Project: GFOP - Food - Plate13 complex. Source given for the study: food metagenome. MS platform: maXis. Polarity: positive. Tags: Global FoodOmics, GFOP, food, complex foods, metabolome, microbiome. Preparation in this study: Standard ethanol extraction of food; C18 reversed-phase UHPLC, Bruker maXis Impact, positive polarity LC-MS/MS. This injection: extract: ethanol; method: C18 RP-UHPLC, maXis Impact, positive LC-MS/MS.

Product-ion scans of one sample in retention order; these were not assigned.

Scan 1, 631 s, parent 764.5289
141.1629=5, 166.0903=3, 296.8648=2, 447.2768=3, 764.5269=100

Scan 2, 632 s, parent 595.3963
310.3111=7, 595.3922=100

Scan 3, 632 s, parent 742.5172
71.0868=4, 117.0905=4, 133.0854=7, 141.1629=7, 221.1619=4, 688.1093=6, 688.4539=7, 742.5140=100

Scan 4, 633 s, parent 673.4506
85.1016=9, 133.0855=7, 177.1088=6, 669.4575=10, 669.9654=100, 670.4723=56, 670.9652=24, 671.4661=6, 671.9335=7, 673.4429=95

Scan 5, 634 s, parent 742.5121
141.1656=3, 177.1083=3, 317.1894=3, 688.7928=4, 742.5109=100

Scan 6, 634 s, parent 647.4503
117.0806=4, 175.0986=4, 177.1125=5, 644.0943=39, 644.4273=41, 644.7597=26, 645.0979=14, 645.4214=5, 647.4528=100

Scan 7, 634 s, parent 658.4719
141.1630=100, 144.0788=58, 417.2480=53

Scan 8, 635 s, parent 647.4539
117.0905=4, 133.0846=6, 188.1032=3, 190.9033=4, 644.0974=30, 644.4264=51, 644.7665=29, 645.0955=15, 645.4279=10, 647.4519=100

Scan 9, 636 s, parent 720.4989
87.0441=4, 124.0821=4, 133.0855=7, 607.3974=3, 717.4656=6, 717.8074=5, 718.8059=4, 720.4998=100

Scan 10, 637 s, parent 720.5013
89.0602=4, 166.0916=5, 228.1692=3, 294.2098=3, 717.4797=3, 717.8134=5, 718.1384=4, 718.8148=5, 720.4987=100

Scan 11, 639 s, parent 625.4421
393.9702=2, 475.9934=2, 477.9886=4, 540.0062=11, 541.0095=2, 558.0159=4, 622.0289=100, 623.0314=23, 625.4395=2

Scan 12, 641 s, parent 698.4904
133.0867=8, 177.1151=5, 190.9013=6, 228.1670=4, 365.1071=4, 698.4874=100

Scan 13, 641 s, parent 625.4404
393.9707=2, 455.9894=2, 475.9939=2, 477.9884=4, 540.0053=11, 541.0084=2, 558.0151=4, 622.0289=100, 623.0320=24, 625.4401=2

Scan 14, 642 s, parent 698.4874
89.0567=3, 117.0904=6, 133.0857=4, 141.1635=7, 272.1951=3, 361.2221=3, 644.1075=3, 698.4875=100

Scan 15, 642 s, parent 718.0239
117.0935=77, 323.2300=100, 331.2124=76

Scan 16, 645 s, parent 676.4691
177.1115=4, 250.1842=8, 676.4751=100

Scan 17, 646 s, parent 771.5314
89.0594=3, 133.0875=3, 146.0932=3, 250.1808=3, 771.5327=100

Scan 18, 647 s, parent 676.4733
117.0941=3, 133.0849=3, 144.0796=3, 676.4747=100

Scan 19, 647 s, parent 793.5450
133.0842=6, 141.1600=4, 308.2249=5, 790.8643=5, 793.5451=100

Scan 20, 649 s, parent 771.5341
177.1121=2, 301.2153=6, 331.2104=3, 712.1478=2, 771.5313=100

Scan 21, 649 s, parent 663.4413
117.0911=10, 141.1641=16, 144.0764=6, 661.4619=10, 663.4385=100

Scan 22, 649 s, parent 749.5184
141.1650=7, 157.1246=4, 173.0951=3, 177.1110=3, 272.1943=4, 692.7856=3, 693.1239=5, 746.4788=4, 749.5217=100

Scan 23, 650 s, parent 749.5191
85.1016=3, 117.0908=3, 141.1623=4, 177.1134=3, 294.7111=3, 746.4938=3, 747.1437=4, 749.5205=100

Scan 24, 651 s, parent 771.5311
141.1674=4, 177.1149=4, 199.2066=5, 771.5328=100

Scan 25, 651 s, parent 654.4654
117.0911=5, 445.2773=5, 453.3688=5, 654.4589=100

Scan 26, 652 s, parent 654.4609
115.0769=3, 117.0908=5, 654.4592=100

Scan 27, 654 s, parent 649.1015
101.0968=5, 133.0851=6, 344.2564=5, 647.4785=5, 649.0984=100

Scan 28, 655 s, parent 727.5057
133.0844=3, 141.1627=4, 177.1116=3, 417.2408=3, 685.4305=4, 727.5030=100

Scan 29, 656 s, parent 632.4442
141.1649=10, 279.2080=13, 585.5461=12, 632.4435=100

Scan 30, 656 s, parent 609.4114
133.0849=4, 282.3142=5, 299.3071=4, 447.2947=8, 505.3347=4, 525.3488=4, 591.2238=4, 606.0870=4, 607.5187=5, 609.4105=100
